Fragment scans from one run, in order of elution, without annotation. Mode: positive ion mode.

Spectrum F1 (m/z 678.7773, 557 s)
235.9911 7
283.0914 3
313.1648 3
336.0055 10
337.1075 4
344.0308 4
352.0408 9
353.9987 100
355.0078 16
356.0128 3
365.0751 4
388.9362 4
445.9337 4
451.0724 10
452.0450 5
453.0162 4
465.0863 16
466.1182 6
467.0736 69
468.1400 12
481.0925 4
490.1330 5
491.1522 3
526.0565 4
549.1624 11
565.1909 13
567.1871 80
578.2668 26
579.2626 10
635.2630 3
641.3887 8
658.3557 92
659.3734 49
660.0428 4
660.3062 13
662.2936 79

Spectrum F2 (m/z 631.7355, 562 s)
213.9418 12
214.9991 11
232.0204 26
265.9475 5
275.1405 48
276.0335 4
282.9695 19
300.9428 4
303.0249 5
313.0729 8
331.1087 22
349.1476 22
350.1400 4
372.0718 7
377.0723 5
382.1341 5
400.0667 35
401.1068 8
435.0219 4
451.0494 5
467.1460 10
468.0233 5
474.0996 4
478.1230 6
484.1011 4
485.1579 24
486.1011 7
553.3235 4
595.3515 5
596.2240 19
597.2361 6
612.2441 4
612.9311 4
613.3096 36
614.2933 100
615.3231 24

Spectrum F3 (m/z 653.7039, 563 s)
253.9609 6
276.9360 6
294.2748 5
312.2360 35
313.1083 8
333.9267 7
348.9977 13
349.9073 5
359.9659 10
360.9526 5
396.0943 10
405.0033 15
407.0441 10
423.1798 8
439.0893 5
441.1827 6
463.2720 5
465.1466 5
506.1869 20
507.2116 55
508.2213 22
509.1362 16
511.1459 5
522.2737 6
525.2117 96
526.1878 37
527.2220 34
538.2623 8
542.2775 5
566.2736 7
608.3055 100
609.3168 50
610.2928 67
636.3144 94
637.2992 40
638.2864 40

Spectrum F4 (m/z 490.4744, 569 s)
229.9562 3
255.9918 4
273.9909 3
291.9945 4
298.0592 3
315.9984 2
436.1230 19
437.1333 10
454.1686 91
455.1527 30
472.1523 100
473.0992 31

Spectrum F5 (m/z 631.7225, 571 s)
232.0964 18
237.0753 12
247.0760 9
259.8343 7
275.1461 43
285.9556 7
301.0530 9
312.0695 6
330.0769 7
331.0623 12
334.9164 8
400.1010 24
418.0241 6
451.1450 7
483.1252 6
485.1619 23
503.1474 9
529.3669 7
554.9606 7
564.2406 7
569.2094 8
584.1675 9
585.1553 11
585.3223 6
587.2417 14
595.1749 8
596.3320 10
597.0652 9
600.3634 9
603.3246 6
611.3579 10
612.1108 8
612.2917 6
613.2896 13
614.3197 100
615.2795 14

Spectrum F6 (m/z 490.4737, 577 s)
229.9888 4
247.9286 5
255.9956 6
273.9964 2
291.9433 4
298.0076 2
315.9380 2
436.1162 24
437.1195 6
454.1183 81
455.1046 24
472.1279 100
473.1552 24

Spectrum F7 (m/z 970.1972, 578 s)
316.0211 4
330.0812 7
427.0864 3
429.1848 3
441.1174 4
443.0706 24
444.0732 4
494.1582 2
495.1983 3
525.2152 2
543.2378 14
544.1707 4
556.1839 3
598.3126 10
628.3363 2
638.3312 60
639.3080 15
656.3209 100
657.3154 30

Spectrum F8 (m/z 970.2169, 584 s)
314.1274 3
385.0286 2
411.0961 3
425.0778 11
426.1193 3
427.1214 12
428.1305 2
429.1019 4
441.0768 3
443.1043 8
485.1199 3
511.1469 3
512.2134 2
525.2310 6
529.2353 5
543.3205 5
556.2626 42
557.2653 12
598.2848 44
599.2933 12
610.3635 3
612.3168 8
638.3284 100
639.2820 33
640.3801 4
654.3643 4
656.3455 86
657.3567 31
658.3397 4

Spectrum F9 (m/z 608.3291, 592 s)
179.0087 2
182.9392 4
192.9953 4
206.9393 47
224.9071 10
249.1507 2
296.1703 31
314.1965 100
315.1530 8
342.0759 2
355.0652 5
361.0538 2
367.0501 5
509.2092 2
535.1379 3
553.2723 2
588.4314 2
589.1580 8
589.5146 3
590.2047 5
590.4336 4

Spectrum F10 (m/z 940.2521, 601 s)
310.2285 12
314.0208 5
326.2433 100
327.2458 25
328.2203 27
329.0673 6
385.0845 6
398.0226 4
413.0069 16
484.2553 5
486.8968 5
499.1170 6
512.9763 5
513.1311 4
584.2727 25
585.2251 4
589.3431 5
606.0532 5
611.8981 5
612.1090 11
612.3022 19
613.2766 16
626.3082 39
627.3135 12
635.7933 6
756.1477 4
779.0538 4
828.3693 4
857.5457 9
858.6489 6
896.3990 5
902.3787 7
919.4916 8
920.1057 5
921.3976 8
922.5065 5

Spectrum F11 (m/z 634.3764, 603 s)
218.0159 10
249.9820 11
308.0452 19
322.0435 52
322.9901 10
336.0338 65
337.0334 12
340.0535 11
349.0281 20
354.0316 7
363.0101 6
421.0713 60
422.0918 16
435.0828 48
436.0723 11
449.0440 100
450.0745 20
463.0941 37
464.0922 7
479.0079 6
493.2291 5
516.1448 10
517.2413 4
521.1769 73
522.1833 18
534.1967 8
535.1726 74
536.1744 14
549.2141 26
550.2006 8
562.1714 25
563.2186 6
606.3010 19
614.2602 12
615.3201 5
617.3522 6

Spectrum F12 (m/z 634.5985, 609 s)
189.9933 2
208.1372 2
217.9856 8
308.0125 37
308.9892 6
322.0607 2
326.0394 8
336.0436 72
337.0144 12
354.0096 4
421.0541 39
422.0536 9
438.9983 3
449.0754 19
450.0597 4
451.0591 2
521.1454 100
522.1404 18
523.1174 3
549.2118 39
550.1714 8
615.2495 3
616.4227 3
617.2480 4

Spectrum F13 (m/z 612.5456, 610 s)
186.0560 21
192.0531 2
196.0315 100
197.0407 6
207.0608 6
214.0327 71
215.0040 8
231.9171 3
263.0843 5
285.9160 5
286.9302 2
299.0521 3
313.7827 3
398.9998 34
400.0177 15
427.0736 15
443.9365 3
446.0141 5
469.8372 2
471.1473 5
484.0215 3
498.5587 3
499.1485 43
500.0630 17
500.2097 3
554.3646 3
584.2404 31
584.8666 3
594.1937 2
595.3662 2

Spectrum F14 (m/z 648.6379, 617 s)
217.9749 11
219.0306 3
221.9838 4
236.0149 4
250.0144 9
307.9974 6
321.9785 28
323.0490 4
336.0167 65
337.0565 14
339.9944 6
350.0287 7
354.0554 9
363.0232 8
421.0839 3
435.0582 83
436.0371 21
449.0948 15
450.1725 3
453.0811 10
463.0844 83
464.1299 13
479.0475 5
520.1534 3
521.1932 9
522.1842 3
535.1638 100
536.1490 27
537.0494 3
549.1694 34
550.1892 6
563.2235 6
620.2891 7
621.4253 3
628.1957 4
629.2739 5

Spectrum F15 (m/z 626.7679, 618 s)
182.0366 5
186.0224 16
194.9288 4
196.0350 100
197.0598 12
200.0200 3
210.0446 33
214.0427 69
215.0211 12
228.1139 4
232.0218 9
313.9261 10
315.0826 6
384.3987 6
384.9868 17
385.9520 4
399.0441 5
413.0157 30
413.2309 5
414.0485 19
427.0667 13
431.0904 6
431.9683 3
485.1215 6
497.8031 4
498.1851 3
499.0668 7
499.3773 4
512.4793 3
513.1670 50
514.0764 7
579.4604 3
597.2499 3
598.3494 52
599.3268 11
608.2518 5

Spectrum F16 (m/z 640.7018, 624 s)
185.9532 3
196.0244 100
196.9524 8
214.0146 44
215.1501 2
313.9936 5
413.0359 2
426.6978 4
427.0415 35
428.1135 3
445.0011 5
513.0848 3
527.1475 30
528.2311 10
612.3437 21
613.2559 6

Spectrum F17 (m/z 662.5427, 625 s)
218.0766 7
232.0397 3
235.9853 5
300.9862 3
303.1454 6
336.0048 100
336.9915 17
338.0342 6
354.0382 7
355.0179 2
360.2012 2
378.1943 3
449.1046 29
450.0746 7
467.1724 2
514.2506 4
549.1851 92
550.1747 22
551.2446 4
625.3065 2
642.3984 3
643.3380 23
644.3808 4

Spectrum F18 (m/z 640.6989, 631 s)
186.0227 9
196.0258 100
197.0077 11
210.0594 3
214.0622 48
214.9870 6
268.0320 2
313.9318 5
314.9705 3
413.9907 3
427.0764 29
428.1253 2
444.8894 3
499.1450 3
527.1530 31
528.0938 12
611.9490 4
612.2955 14
613.2922 3

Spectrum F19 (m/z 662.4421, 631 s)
218.0416 16
219.0063 3
232.0114 3
236.0275 6
303.1116 3
336.0070 100
336.9959 14
354.0370 6
449.1064 29
450.0371 6
549.1824 77
550.1929 15
641.3996 9
642.3251 28
643.3592 7
644.3516 4

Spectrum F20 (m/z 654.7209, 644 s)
186.0477 8
196.0520 100
196.9958 3
200.0879 3
210.0642 96
211.0801 11
214.0238 45
215.1239 2
227.7473 2
228.0395 27
228.9892 2
268.0565 2
282.0504 5
314.0423 12
398.9597 6
414.3039 3
426.9292 7
427.1119 6
428.0196 4
441.0924 27
441.9763 10
442.1826 3
445.0413 4
458.6788 2
459.0260 2
513.1861 2
514.3695 2
526.1480 2
527.1171 21
528.2107 6
541.1970 47
542.1466 9
625.8653 3
626.2921 22
627.2126 3
627.4564 4

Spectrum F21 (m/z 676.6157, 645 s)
217.9834 19
231.9891 7
236.0079 4
250.0251 2
336.0311 91
336.9918 11
337.1349 3
350.0135 45
351.0150 6
352.1157 2
354.0240 7
368.0210 4
449.0784 18
450.0696 2
463.1418 23
464.0875 3
549.2078 42
550.2383 8
551.2186 3
563.2055 100
564.1777 17
565.2545 2
656.4215 6
657.3264 5

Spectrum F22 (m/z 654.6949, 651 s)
186.0324 6
196.0200 83
197.0832 5
200.1077 4
210.0237 100
211.0419 10
213.9851 52
215.0035 5
228.0227 24
229.0138 3
232.0139 3
282.1022 4
298.9911 3
314.0106 8
359.0344 2
413.9794 3
427.0282 9
427.9285 2
441.0435 27
442.0928 4
444.9700 4
458.4917 3
527.1763 30
528.1674 9
539.9590 2
540.6851 3
541.2117 30
542.2502 13
626.3587 16
627.1824 4
627.3962 4

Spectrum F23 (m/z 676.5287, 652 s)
196.0027 3
218.0108 14
219.0477 2
232.0184 7
236.0327 8
336.0026 92
336.9515 14
350.0661 58
351.0497 8
353.9921 9
354.9698 3
368.0169 5
449.0528 9
450.0111 3
463.1057 27
464.1983 5
481.0623 2
549.1688 51
550.2104 7
551.1652 2
563.2007 100
564.2599 22
565.2826 4
632.3814 5
656.3620 2
657.3127 9

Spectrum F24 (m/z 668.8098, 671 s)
196.0837 17
200.0848 6
210.0314 100
211.0388 11
214.0320 22
228.0432 43
229.0677 4
328.0380 3
441.0566 9
441.1734 3
442.0410 2
455.0276 5
456.2083 2
458.9213 2
527.1512 3
540.2386 3
541.2500 21
542.2098 8
543.2743 2
555.2054 11
556.1095 2
640.3745 13

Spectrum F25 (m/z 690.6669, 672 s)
196.0103 2
217.9817 7
232.0115 12
233.0313 5
250.0335 3
336.0398 58
337.0721 11
350.0466 96
350.9985 20
352.1013 3
354.0048 7
367.9998 10
369.0837 2
417.0844 2
463.1038 27
464.0543 6
477.1093 18
563.2269 100
564.2888 16
577.2250 52
578.2072 10
579.2643 4
671.4086 13

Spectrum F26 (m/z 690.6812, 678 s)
210.1232 5
218.0312 10
232.0415 24
250.0549 5
336.0151 55
337.0827 10
350.0572 100
351.0518 22
352.1370 3
354.0264 6
368.0523 13
463.1528 32
464.0528 4
477.1264 15
563.2198 94
564.1666 14
565.2126 4
577.2159 51
578.2105 13
579.2723 4
646.3771 2
670.2731 8
671.3011 6

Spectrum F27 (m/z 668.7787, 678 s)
185.8286 2
196.0279 16
199.7935 4
200.0688 7
201.0085 3
210.0432 100
210.9788 6
214.0172 19
228.0149 39
229.0378 4
313.9915 2
328.0439 8
441.0811 20
442.0784 3
455.0562 9
456.0587 2
459.0647 3
541.2610 31
542.2639 11
555.2055 15
556.2509 2
640.4077 8
650.4435 2

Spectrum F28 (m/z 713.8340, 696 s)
196.0366 2
210.0530 19
211.0002 3
213.9809 2
228.0869 4
541.2703 3
555.2230 3
668.3571 100
669.3182 25

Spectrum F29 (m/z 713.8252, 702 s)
196.0825 2
210.0735 18
214.0954 5
228.0471 6
441.1009 2
455.1235 4
541.2531 4
640.3798 3
668.3469 100
669.3863 23

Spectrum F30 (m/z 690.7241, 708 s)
218.0315 6
232.0374 15
233.0212 3
236.0039 2
249.9989 4
336.0554 42
337.0453 7
350.0505 100
351.0554 18
352.0458 5
354.0815 4
368.0386 11
463.1320 21
464.0977 4
477.1317 11
481.1833 3
563.2465 76
564.2130 22
565.2474 3
577.2378 53
578.2357 11
670.3769 8
671.3889 4

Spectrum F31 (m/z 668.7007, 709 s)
196.0164 20
200.0330 3
210.0337 100
211.0467 11
214.0573 11
228.0032 33
314.0251 3
441.0646 13
455.1569 13
459.1806 2
541.1602 29
542.2031 9
554.8951 2
555.2594 7
556.1721 5
640.3069 5
641.3460 3
650.2603 3

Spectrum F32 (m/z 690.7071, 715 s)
210.0667 3
218.0351 6
232.0400 19
233.0499 3
249.9779 6
336.0564 48
337.0304 6
350.0527 100
351.0474 19
352.0736 4
354.0211 7
359.1218 7
368.0220 10
463.1256 29
464.1058 4
477.1203 12
478.1244 3
523.2719 2
524.1810 10
524.7296 4
561.2689 3
563.2418 83
564.2214 17
577.2426 57
578.2736 11
579.2790 2
646.3686 3
670.3707 6
671.2773 3
682.3900 11
683.3618 4

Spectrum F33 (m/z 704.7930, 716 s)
232.0522 15
250.0862 3
313.2239 4
350.0280 92
351.0392 19
352.0510 2
368.0254 12
477.1189 26
478.0599 5
495.1894 3
577.2281 100
578.2240 21
579.2738 5

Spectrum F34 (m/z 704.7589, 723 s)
232.0057 12
233.0606 3
250.0099 3
350.0086 100
351.0408 17
351.9915 2
368.0269 8
477.1244 21
478.1449 8
495.2263 2
577.2543 74
578.2499 20
579.2349 2

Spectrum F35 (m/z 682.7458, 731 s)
200.0318 9
210.0533 100
211.0415 11
228.0418 44
229.0373 4
328.0508 5
455.1268 27
456.0896 4
472.8553 4
555.2284 38
556.2413 12
654.3654 5

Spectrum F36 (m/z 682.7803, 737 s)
200.0397 11
210.0566 100
211.0410 9
224.1213 3
228.0291 37
229.0403 2
328.0425 6
427.9719 3
454.8616 4
455.1236 21
456.1516 3
555.2260 36
556.2537 11
654.3386 8
676.3668 8
677.3789 12
678.4052 4

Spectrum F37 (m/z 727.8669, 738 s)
210.0507 22
211.0468 3
228.0500 9
455.1172 4
555.2753 7
556.2146 3
654.4715 2
682.3975 100
683.3307 29

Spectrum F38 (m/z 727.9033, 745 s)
210.0563 22
211.0588 2
228.0389 7
455.1530 2
473.0695 3
555.1888 6
556.3004 4
682.3708 100
683.3336 22

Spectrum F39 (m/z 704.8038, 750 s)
232.0639 20
233.0161 3
249.9930 4
350.0204 100
351.0421 16
352.0377 3
363.9865 3
368.0136 11
369.0853 3
477.1619 28
478.1861 6
577.2366 79
578.2360 17
579.2837 2
684.4337 2

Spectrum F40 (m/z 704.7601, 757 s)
231.9918 14
233.0174 6
250.0190 8
250.9191 2
350.0422 100
351.0248 18
364.0634 2
368.0350 10
369.0061 3
477.1143 30
478.0732 4
495.1465 3
577.2236 88
578.2560 20
579.2605 3

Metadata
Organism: Fungi
Instrument: amaZon X
Preparation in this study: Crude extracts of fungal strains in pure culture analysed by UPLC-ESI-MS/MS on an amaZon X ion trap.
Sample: material: crude extract of pure fungal culture; method: UPLC-ESI-MS/MS, amaZon X; setting: root endosphere isolate
Dataset: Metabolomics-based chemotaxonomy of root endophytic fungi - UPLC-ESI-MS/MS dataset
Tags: Endophytes, Fungi
Accession: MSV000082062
